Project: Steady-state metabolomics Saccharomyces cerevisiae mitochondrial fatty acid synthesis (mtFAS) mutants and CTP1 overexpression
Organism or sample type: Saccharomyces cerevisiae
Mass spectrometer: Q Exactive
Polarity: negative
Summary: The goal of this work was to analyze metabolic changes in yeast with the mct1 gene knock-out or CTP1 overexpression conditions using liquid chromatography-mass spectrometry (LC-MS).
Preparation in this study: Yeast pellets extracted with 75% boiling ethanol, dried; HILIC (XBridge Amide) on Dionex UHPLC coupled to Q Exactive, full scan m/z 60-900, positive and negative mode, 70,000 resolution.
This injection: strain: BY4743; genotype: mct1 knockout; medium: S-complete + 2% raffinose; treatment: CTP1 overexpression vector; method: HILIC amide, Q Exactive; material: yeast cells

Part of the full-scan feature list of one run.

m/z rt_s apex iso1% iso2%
134.895 318 1.5e7 - -
233.972 318 3.1e6 - -
234.956 318 7.3e6 - -
279.039 318 4.6e6 - -
293.052 318 4.7e6 - -
89.015 319 7.4e6 - -
136.892 319 7.2e6 - -
82.030 319 4.7e6 - -
132.021 319 3.3e6 - -
90.010 320 1.8e7 - -
146.036 320 1.5e7 8 -
116.026 320 1.1e7 - -
155.037 320 7.2e6 - -
159.031 320 6.0e6 - -
108.021 320 5.0e6 - -
182.047 320 5.0e6 - -
117.021 320 4.5e6 - -
170.047 320 4.4e6 - -
133.052 320 1.3e7 - -
107.038 320 3.5e6 - -
82.030 321 4.8e6 - -
90.010 322 1.8e7 - -
107.038 322 3.2e6 - -
121.028 322 3.2e6 - -
134.895 323 1.8e7 - -
234.956 323 7.5e6 - -
136.892 323 4.6e6 - -
630.359 323 3.6e6 - -
253.217 324 3.0e6 - -
528.286 325 1.6e7 27 -
293.052 325 5.9e6 - -
120.021 325 7.8e6 - -
309.025 326 3.7e6 - -
106.045 326 4.1e6 - -
172.063 327 1.8e7 11 -
146.036 327 1.2e7 - -
134.895 327 1.0e7 - -
155.037 327 8.6e6 - -
182.047 327 6.0e6 - -
85.004 327 5.9e6 - -
170.047 327 5.1e6 - -
238.085 327 3.6e6 - -
159.031 327 7.2e6 - -
143.036 327 6.4e6 - -
117.021 327 4.1e6 - -
141.021 327 3.4e6 - -
121.028 327 3.2e6 - -
451.266 327 1.5e7 - -
530.283 327 5.2e6 - -
134.051 328 8.8e6 - -
136.892 328 6.1e6 - -
106.045 328 5.3e6 - -
234.956 329 1.3e7 - -
279.039 329 5.4e6 - -
116.929 330 1.0e7 - -
243.062 330 8.9e6 12 -
135.051 330 6.0e6 - -
134.053 330 6.4e6 - -
107.038 331 3.4e6 - -
106.037 332 4.4e6 - -
106.045 332 6.2e6 - -
170.047 332 5.8e6 - -
82.030 332 4.4e6 - -
99.020 332 3.3e6 - -
158.055 332 3.2e6 - -
159.068 332 1.9e7 - -
122.036 332 1.3e7 - -
155.037 332 9.0e6 8 -
187.063 332 6.5e6 15 -
164.047 332 4.3e6 - -
158.036 332 4.1e6 - -
238.085 332 3.7e6 - -
144.044 332 3.6e6 - -
160.063 332 3.2e6 - -
150.031 332 3.1e6 - -
264.100 332 3.1e6 - -
172.052 332 3.1e6 - -
91.030 333 1.9e7 7 -
146.036 333 1.6e7 9 -
116.026 333 1.4e7 - -
163.063 333 1.3e7 10 -
147.068 333 1.2e7 9 -
198.079 333 1.1e7 15 -
89.015 333 9.7e6 - -
175.063 333 9.2e6 - -
149.047 333 8.2e6 9 -
169.052 333 6.7e6 12 -
156.057 333 6.7e6 10 16
161.047 333 6.7e6 8 -
108.021 333 5.8e6 - -
82.030 333 5.5e6 - -
214.073 333 5.5e6 - -
120.021 333 5.5e6 - -
205.073 333 5.0e6 - -
202.073 333 4.6e6 - -
132.021 333 3.5e6 - -
111.020 333 3.2e6 - -
201.078 333 3.1e6 - -
186.079 333 1.4e7 12 -
213.089 333 1.3e7 - -
225.089 333 1.1e7 14 -
136.052 333 9.4e6 9 -
184.063 333 9.1e6 15 -
173.047 333 9.1e6 - -
196.063 333 8.8e6 15 -
158.047 333 8.5e6 - -
210.078 333 7.8e6 - -
143.036 333 7.6e6 - -
119.025 333 7.5e6 - -
147.031 333 7.3e6 - -
237.089 333 7.1e6 - -
93.010 333 7.0e6 - -
182.047 333 7.0e6 - -
159.031 333 6.3e6 - -
211.074 333 6.2e6 - -
160.052 333 5.8e6 - -
252.100 333 5.6e6 14 -
95.025 333 5.3e6 - -
223.074 333 5.0e6 - -
117.021 333 5.0e6 - -
200.058 333 4.4e6 - -
174.079 333 3.9e6 - -
104.026 333 3.9e6 - -
187.074 333 3.3e6 - -
528.286 334 1.7e7 30 30
243.062 334 6.9e6 - -
134.052 334 4.1e6 - -
309.025 334 4.1e6 - -
133.055 334 3.8e6 - -
234.956 334 9.7e6 - -
90.010 335 1.6e7 - -
170.047 335 4.8e6 - -
234.956 336 7.7e6 - -
279.039 336 3.2e6 - -
136.029 336 6.7e6 - -
630.354 337 4.5e6 20 -
82.030 337 3.3e6 - -
134.895 338 6.8e6 - -
90.010 341 1.5e7 - -
89.015 341 9.3e6 - -
82.030 341 5.8e6 - -
107.038 341 4.5e6 - -
117.021 341 3.3e6 - -
174.067 341 3.1e6 - -
626.367 341 3.5e6 - -
293.052 342 5.0e6 - -
309.025 342 3.8e6 - -
90.010 342 1.9e7 - -
89.015 342 9.8e6 - -
225.089 342 9.3e6 - -
183.068 342 7.8e6 - -
143.037 342 5.9e6 - -
115.030 342 5.5e6 - -
159.031 342 4.7e6 - -
170.047 342 4.5e6 - -
205.073 342 4.1e6 - -
223.074 342 3.6e6 - -
132.021 342 3.5e6 - -
134.895 343 1.4e7 - -
234.956 343 7.3e6 - -
136.892 343 3.9e6 - -
116.026 343 1.5e7 - -
146.036 343 1.5e7 6 -
122.036 343 1.4e7 - -
149.047 343 8.4e6 - -
155.037 343 8.1e6 - -
120.021 343 7.7e6 - -
147.031 343 7.3e6 - -
182.047 343 6.1e6 - -
82.030 343 5.9e6 - -
117.021 343 5.0e6 - -
200.058 343 4.9e6 - -
108.021 343 4.7e6 - -
164.047 343 4.7e6 - -
121.028 343 3.7e6 - -
104.026 343 3.1e6 - -
538.315 344 1.3e7 27 -
309.026 344 3.2e6 - -
186.079 345 1.4e7 - -
146.036 345 1.2e7 - -
213.089 345 1.1e7 - -
82.030 345 6.1e6 - -
223.074 345 4.8e6 - -
134.073 345 4.5e6 - -
174.079 345 3.9e6 - -
81.046 345 3.5e6 - -
227.105 345 3.4e6 - -
172.063 345 1.6e7 - -
225.089 345 1.0e7 13 -
184.063 345 9.8e6 9 -
202.073 345 5.5e6 - -
214.073 345 5.4e6 - -
211.074 345 5.1e6 - -
252.100 345 4.1e6 - -
134.895 346 1.8e7 - -
234.956 346 7.0e6 - -
254.116 346 4.5e6 - -
133.055 346 3.4e6 - -
99.020 346 3.1e6 - -
81.046 347 4.1e6 - -
105.046 348 1.6e7 - -
124.052 348 1.6e7 - -
163.063 348 1.5e7 - -
136.052 348 1.1e7 9 -
160.052 348 7.9e6 - -
162.067 348 7.2e6 - -
149.047 348 7.0e6 - -
95.025 348 6.7e6 - -
82.030 348 6.4e6 - -
96.057 348 6.2e6 - -
110.036 348 4.6e6 - -
108.057 348 4.0e6 - -
107.038 348 3.7e6 - -
144.057 348 1.6e7 9 20
210.079 348 9.4e6 - -
173.083 348 8.8e6 13 -
161.083 348 5.7e6 - -
164.047 348 3.8e6 - -
198.079 348 1.3e7 - -
175.063 348 1.0e7 - -
187.063 348 8.1e6 - -
185.083 348 7.1e6 - -
200.058 348 4.2e6 - -
239.105 348 4.2e6 - -
201.078 348 3.9e6 - -
197.083 348 3.2e6 - -
155.037 349 9.1e6 - -
200.094 349 7.2e6 - -
143.036 349 7.0e6 9 16
237.089 349 6.8e6 - -
189.078 349 6.7e6 - -
182.047 349 6.3e6 - -
212.094 349 6.0e6 12 -
177.078 349 5.9e6 11 -
158.047 349 5.8e6 - -
158.073 349 5.5e6 - -
170.047 349 4.7e6 - -
130.046 349 4.4e6 - -
181.052 349 4.2e6 - -
138.067 349 4.0e6 - -
224.094 349 3.9e6 - -
146.073 349 1.0e7 - -
156.057 349 1.0e7 - -
183.068 349 9.6e6 - -
196.063 349 8.5e6 - -
169.052 349 7.3e6 10 -
119.062 349 4.3e6 - -
185.047 349 3.6e6 - -
195.068 349 3.5e6 18 -
188.094 349 3.4e6 - -
213.078 349 3.2e6 - -
92.026 349 1.8e7 - -
90.010 349 1.6e7 - -
116.026 349 1.5e7 8 -
148.052 349 1.4e7 8 -
147.068 349 1.4e7 - -
122.036 349 1.3e7 - -
89.015 349 1.2e7 - -
150.067 349 1.0e7 9 -
123.057 349 9.1e6 8 -
107.025 349 8.9e6 - -
93.010 349 8.7e6 - -
173.047 349 8.6e6 - -
119.025 349 8.3e6 - -
161.047 349 7.0e6 - -
115.030 349 6.6e6 - -
120.021 349 6.2e6 - -
147.031 349 5.2e6 - -
117.021 349 5.1e6 - -
205.073 349 4.7e6 - -
108.021 349 4.3e6 - -
81.046 349 4.2e6 - -
104.026 349 3.6e6 - -
141.021 349 3.5e6 - -
190.074 349 3.5e6 - -
144.044 349 3.4e6 - -
132.061 349 3.2e6 - -
158.055 349 3.1e6 - -
133.055 350 3.3e6 - -
82.030 351 6.8e6 - -
526.315 351 3.9e6 27 -
266.089 351 3.8e6 - -
90.010 352 1.7e7 - -
122.036 352 9.7e6 - -
120.021 352 6.3e6 - -
141.021 352 5.6e6 - -
159.031 352 4.7e6 - -
158.036 352 4.1e6 - -
135.057 352 3.6e6 - -
118.005 352 3.1e6 - -
172.052 352 3.0e6 - -
228.089 352 3.9e6 15 -
216.089 352 3.8e6 - -
133.055 353 4.5e6 - -
190.018 353 3.4e6 - -
136.892 353 6.2e6 - -
174.067 354 4.1e6 - -
135.031 356 1.2e7 - -
245.078 356 3.2e6 - -
396.215 357 3.3e6 21 -
82.030 357 3.5e6 - -
134.895 357 1.6e7 - -
136.892 357 4.9e6 - -
96.960 357 1.1e7 - -
82.030 358 4.4e6 - -
98.025 358 3.3e6 - -
83.025 359 1.1e7 - -
522.284 360 1.9e7 26 4
122.036 360 5.0e6 - -
82.030 361 3.4e6 - -
496.268 362 3.3e6 26 -
597.305 362 1.9e7 32 6
571.289 362 1.1e7 26 -
407.220 362 1.1e7 24 -
217.003 362 4.0e6 7 -
83.025 363 6.5e6 4 -
96.960 363 5.8e6 - -
122.036 363 3.5e6 - -
571.289 364 1.8e7 26 7
134.895 365 1.1e7 - -
136.892 365 3.5e6 - -
122.025 365 3.0e6 - -
91.030 367 6.4e6 6 -
83.025 367 5.5e6 - -
132.057 367 5.1e6 - -
148.052 367 3.9e6 - -
134.036 367 3.3e6 - -
120.057 367 3.2e6 - -
122.036 367 3.1e6 - -
133.051 369 1.2e7 5 2
134.895 370 9.5e6 - -
85.004 371 3.7e6 3 -
83.025 371 3.5e6 3 -
85.005 371 3.9e6 - -
210.945 373 5.5e6 - -
89.025 373 1.4e7 3 -
85.004 373 5.2e6 - -
96.960 373 3.1e6 - -
89.025 374 3.2e6 - -
210.945 375 8.3e6 - -
333.009 375 4.6e6 12 -
231.068 375 4.2e6 8 -
89.025 375 1.6e7 4 -
133.051 375 8.7e6 5 -
112.024 375 4.7e6 - -
186.046 375 3.6e6 - -
133.051 378 5.4e6 - -
333.009 381 6.7e6 11 -
133.051 381 5.5e6 5 -
89.025 381 1.8e7 4 1
85.004 381 3.1e6 - -
89.025 383 9.7e6 8 18
111.020 384 1.9e7 - -
155.010 384 1.2e7 - -
133.051 384 8.8e6 6 3
134.895 384 8.5e6 - -
89.025 385 1.6e7 - -
85.004 385 3.5e6 - -
89.025 386 8.2e6 4 10
134.047 387 3.7e6 - -
111.020 387 1.7e7 5 -
133.051 387 9.7e6 5 -
155.010 387 9.6e6 6 3
134.895 387 1.1e7 - -
136.892 387 3.3e6 - -
268.077 392 1.8e7 - -
111.020 392 9.5e6 5 -
133.051 392 7.8e6 5 -
155.010 392 5.6e6 - -
135.031 392 5.2e6 - -
116.929 392 5.2e6 - -
134.047 393 3.7e6 - -
136.892 394 3.1e6 - -
133.051 395 4.6e6 - -
83.025 397 3.1e6 - -
385.178 397 9.7e6 - -
144.103 397 3.5e6 8 -
201.026 398 6.2e6 12 14
217.003 398 6.0e6 - -
111.020 399 4.9e6 - -
215.082 399 3.9e6 14 -
318.028 400 3.2e6 12 -
111.020 400 4.8e6 - -
172.062 406 8.0e6 9 -
133.051 406 4.7e6 - -
134.895 406 8.5e6 - -
160.062 407 1.3e7 6 -
74.025 408 5.5e6 - -
111.020 409 1.2e7 - -
134.895 409 1.6e7 - -
116.051 409 1.4e7 - -
116.036 409 6.2e6 5 -
132.868 409 4.9e6 - -
136.892 409 4.5e6 - -
155.010 409 4.3e6 - -
157.062 409 3.1e6 - -
203.088 409 8.2e6 19 27
142.051 410 6.8e6 - -
332.146 410 6.7e6 - -
288.060 410 6.5e6 - -
